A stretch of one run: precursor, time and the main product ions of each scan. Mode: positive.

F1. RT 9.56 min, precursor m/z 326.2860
(60.056,3)
(112.990,3)
(129.069,3)
(201.132,3)
(206.112,3)
(213.162,6)
(222.197,3)
(227.113,3)
(235.120,3)
(249.126,3)
(284.237,4)
(285.101,6)
(285.214,3)
(286.106,3)
(296.240,3)
(308.194,3)
(309.188,3)
(326.284,100)

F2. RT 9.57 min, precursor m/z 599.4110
(59.055,11)
(89.057,16)
(89.065,15)
(133.090,100)
(177.115,13)
(218.108,15)
(283.188,17)
(287.078,12)
(317.151,17)
(359.230,14)
(368.056,17)
(451.243,15)
(516.054,15)
(525.776,14)
(538.420,16)
(556.364,15)
(578.251,24)
(582.340,12)

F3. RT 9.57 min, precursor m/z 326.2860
(117.071,6)
(117.080,9)
(131.089,7)
(158.076,13)
(174.074,7)
(179.044,13)
(201.075,6)
(220.182,9)
(232.123,8)
(249.134,7)
(264.154,7)
(267.182,6)
(284.301,7)
(285.105,12)
(286.197,8)
(286.213,13)
(297.210,10)
(326.283,100)

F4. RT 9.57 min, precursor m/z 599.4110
(89.058,30)
(133.090,100)
(159.151,7)
(220.132,9)
(267.158,7)
(292.203,12)
(373.133,8)
(394.199,7)
(417.336,9)
(488.709,8)
(512.073,9)
(513.336,9)
(517.081,10)
(536.132,8)
(537.301,11)
(559.162,8)
(565.279,9)
(569.801,7)

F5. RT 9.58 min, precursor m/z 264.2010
(91.054,26)
(98.060,34)
(110.111,21)
(144.086,20)
(149.138,20)
(181.140,25)
(205.054,23)
(220.109,31)
(221.117,99)
(221.128,100)
(222.126,25)
(222.142,34)
(223.132,47)
(235.107,21)
(235.128,29)
(235.148,41)
(249.062,42)
(249.156,83)

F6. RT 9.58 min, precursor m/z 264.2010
(69.076,21)
(109.108,32)
(137.133,30)
(137.998,25)
(149.019,30)
(159.119,23)
(179.151,21)
(181.916,41)
(191.090,25)
(208.034,31)
(221.106,33)
(221.117,56)
(221.128,45)
(222.132,56)
(235.138,100)
(236.139,31)
(249.147,42)
(249.158,26)

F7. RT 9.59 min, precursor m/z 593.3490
(166.086,9)
(190.092,8)
(200.141,5)
(220.145,9)
(293.941,6)
(296.229,6)
(299.250,6)
(382.158,5)
(393.106,9)
(418.088,5)
(423.106,5)
(436.219,9)
(450.303,5)
(522.389,18)
(543.729,7)
(547.139,10)
(547.261,8)
(593.355,100)

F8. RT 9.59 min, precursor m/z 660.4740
(89.059,30)
(89.067,15)
(117.094,11)
(131.070,5)
(133.087,100)
(134.088,6)
(141.165,29)
(141.172,8)
(142.170,7)
(177.113,68)
(219.124,6)
(221.139,18)
(265.172,6)
(273.243,12)
(459.285,8)
(503.309,13)
(615.399,6)
(643.469,20)

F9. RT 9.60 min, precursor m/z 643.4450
(89.065,100)
(133.088,88)
(177.107,16)
(178.114,16)
(192.029,14)
(212.243,22)
(322.242,11)
(397.856,12)
(409.162,15)
(417.299,11)
(423.797,13)
(477.257,13)
(501.215,23)
(503.149,13)
(536.721,16)
(541.933,11)
(598.214,20)
(601.453,16)

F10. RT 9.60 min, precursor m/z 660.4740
(89.062,40)
(117.092,8)
(131.080,6)
(133.087,100)
(141.166,17)
(175.096,5)
(177.113,28)
(221.137,10)
(229.216,5)
(265.164,14)
(273.254,8)
(372.246,4)
(503.308,28)
(503.333,4)
(623.432,4)
(643.441,4)
(643.468,9)
(644.473,10)

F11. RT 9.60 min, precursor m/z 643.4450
(89.060,30)
(117.095,24)
(133.083,81)
(133.092,100)
(141.094,15)
(160.103,20)
(227.194,22)
(373.241,15)
(388.750,16)
(389.093,18)
(411.236,23)
(449.036,15)
(458.082,20)
(459.294,18)
(477.263,23)
(582.452,18)
(602.340,17)
(620.364,19)

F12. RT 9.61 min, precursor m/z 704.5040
(89.059,20)
(89.064,8)
(133.088,100)
(141.162,7)
(177.107,14)
(177.117,21)
(221.136,10)
(221.145,8)
(265.165,11)
(273.241,8)
(353.221,7)
(422.236,6)
(427.206,17)
(427.224,7)
(547.335,15)
(687.493,29)
(688.487,7)
(704.509,21)

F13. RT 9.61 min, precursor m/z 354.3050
(67.058,34)
(81.068,66)
(83.087,80)
(95.085,77)
(97.102,45)
(119.085,70)
(143.087,34)
(147.120,42)
(149.133,37)
(166.897,44)
(175.154,43)
(177.138,41)
(193.106,50)
(235.149,100)
(235.159,37)
(248.120,39)
(254.869,79)
(263.145,38)

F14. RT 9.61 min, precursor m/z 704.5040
(89.063,45)
(133.086,100)
(141.164,6)
(177.114,55)
(219.123,5)
(221.139,19)
(229.216,7)
(265.169,7)
(273.241,14)
(327.199,5)
(427.206,15)
(441.266,4)
(459.281,4)
(503.307,5)
(547.328,9)
(547.347,8)
(687.488,36)
(688.487,10)

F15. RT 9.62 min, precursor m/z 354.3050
(81.073,86)
(95.085,72)
(95.092,40)
(109.107,100)
(111.118,63)
(121.099,54)
(123.114,33)
(133.100,37)
(185.099,49)
(203.124,43)
(205.107,45)
(207.122,85)
(217.124,34)
(248.127,35)
(263.140,40)
(279.250,50)
(291.044,37)
(295.295,36)

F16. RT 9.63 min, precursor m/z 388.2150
(89.067,100)
(114.099,57)
(124.955,67)
(143.082,45)
(203.106,38)
(217.096,48)
(227.091,50)
(233.071,55)
(242.786,47)
(254.283,53)
(261.043,79)
(269.160,48)
(291.212,48)
(305.905,45)
(308.312,40)
(315.174,47)
(328.199,47)
(329.219,53)

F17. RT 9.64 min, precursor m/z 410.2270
(91.061,24)
(94.058,23)
(117.069,24)
(142.944,24)
(153.053,20)
(193.063,21)
(193.108,28)
(194.114,89)
(194.122,47)
(227.143,87)
(258.146,23)
(293.166,26)
(296.134,54)
(302.191,46)
(339.221,87)
(371.157,27)
(383.207,46)
(410.228,100)

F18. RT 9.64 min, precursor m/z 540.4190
(145.063,72)
(371.161,79)
(441.795,66)
(444.095,60)
(451.271,55)
(458.362,100)

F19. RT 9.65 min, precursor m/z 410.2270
(169.022,13)
(187.078,16)
(194.112,100)
(194.122,45)
(209.132,14)
(227.169,46)
(228.069,27)
(260.175,10)
(293.161,50)
(294.164,20)
(301.192,10)
(302.132,19)
(310.208,13)
(319.162,9)
(343.218,12)
(371.160,20)
(371.173,29)
(410.229,19)

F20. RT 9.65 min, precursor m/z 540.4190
(87.050,65)
(135.084,52)
(177.124,56)
(183.016,51)
(198.189,52)
(240.121,68)
(247.179,100)
(301.138,79)
(310.155,65)
(313.285,52)
(340.986,68)
(369.230,52)
(375.175,81)
(441.121,65)
(458.363,63)
(492.085,52)
(499.339,75)
(523.300,57)

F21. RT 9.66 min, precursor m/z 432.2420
(118.093,3)
(121.099,4)
(124.080,3)
(167.155,8)
(265.262,5)
(267.171,3)
(311.296,100)
(311.376,4)
(312.300,12)
(312.312,3)
(317.245,3)
(381.203,5)
(415.073,3)

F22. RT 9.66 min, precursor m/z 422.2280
(105.074,17)
(143.089,13)
(235.149,36)
(239.138,23)
(239.149,25)
(249.125,17)
(249.136,25)
(263.144,57)
(264.146,16)
(267.139,67)
(268.141,13)
(277.125,22)
(281.155,100)
(282.157,16)
(295.133,18)
(327.160,21)
(341.169,21)
(341.183,22)

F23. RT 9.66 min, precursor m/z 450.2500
(89.058,91)
(123.119,50)
(131.077,51)
(153.090,47)
(163.109,41)
(163.148,41)
(188.111,100)
(193.094,56)
(225.133,41)
(225.169,71)
(232.129,47)
(255.173,49)
(297.191,46)
(299.131,49)
(311.275,43)
(341.173,83)
(404.206,57)
(410.272,49)

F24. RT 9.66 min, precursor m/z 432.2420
(125.099,7)
(125.132,4)
(139.002,4)
(163.078,4)
(169.102,5)
(189.100,6)
(216.068,4)
(216.102,8)
(235.188,4)
(252.231,4)
(283.172,4)
(299.191,4)
(311.296,100)
(312.297,18)
(312.313,11)
(335.297,4)
(392.318,4)
(414.241,7)

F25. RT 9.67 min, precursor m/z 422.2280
(143.086,18)
(221.134,23)
(235.149,16)
(239.139,29)
(239.148,24)
(249.129,38)
(253.161,38)
(253.171,18)
(263.144,50)
(267.141,100)
(277.119,31)
(277.131,16)
(281.154,83)
(282.153,12)
(291.142,15)
(295.136,33)
(327.165,25)
(341.171,41)

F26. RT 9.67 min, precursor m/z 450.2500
(87.046,62)
(89.059,100)
(95.088,57)
(133.087,80)
(133.102,55)
(136.040,77)
(141.166,52)
(253.155,84)
(289.172,68)
(309.266,96)
(319.707,82)
(321.171,75)
(368.302,61)
(397.306,79)
(397.328,66)
(409.024,54)
(409.205,100)
(410.271,88)

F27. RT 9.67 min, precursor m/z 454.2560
(125.057,42)
(125.066,33)
(133.087,62)
(136.021,53)
(203.144,37)
(303.174,45)
(331.166,55)
(340.149,38)
(355.185,33)
(372.170,32)
(373.161,100)
(373.329,34)
(375.254,39)
(410.205,56)
(413.266,55)
(437.258,62)
(444.836,32)
(445.535,33)

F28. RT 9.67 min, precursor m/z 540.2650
(124.077,32)
(135.082,84)
(136.937,48)
(221.144,40)
(255.104,44)
(270.162,32)
(286.092,49)
(286.102,36)
(309.151,100)
(311.119,65)
(371.167,92)
(394.380,86)
(399.182,39)
(409.207,38)
(417.288,35)
(418.169,62)
(419.325,39)
(529.900,43)

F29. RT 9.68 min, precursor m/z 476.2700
(163.087,31)
(165.127,23)
(211.102,41)
(236.096,37)
(265.112,24)
(273.114,56)
(291.157,23)
(349.172,23)
(394.186,31)
(432.312,29)
(444.212,100)
(458.375,31)
(468.197,23)
(474.283,23)

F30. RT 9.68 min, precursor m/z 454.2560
(115.075,38)
(116.914,42)
(142.169,22)
(145.109,23)
(168.099,41)
(201.093,53)
(224.102,27)
(247.244,37)
(327.211,24)
(331.164,30)
(331.176,72)
(344.987,27)
(373.157,50)
(375.242,31)
(375.256,100)
(377.991,29)
(411.237,24)
(414.194,24)

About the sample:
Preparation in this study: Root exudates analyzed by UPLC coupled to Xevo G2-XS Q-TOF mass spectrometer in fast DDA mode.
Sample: run type: pooled QC
Study: CoverCrop RootExudates LCMS/MS DDA
Tags: cover crops
MassIVE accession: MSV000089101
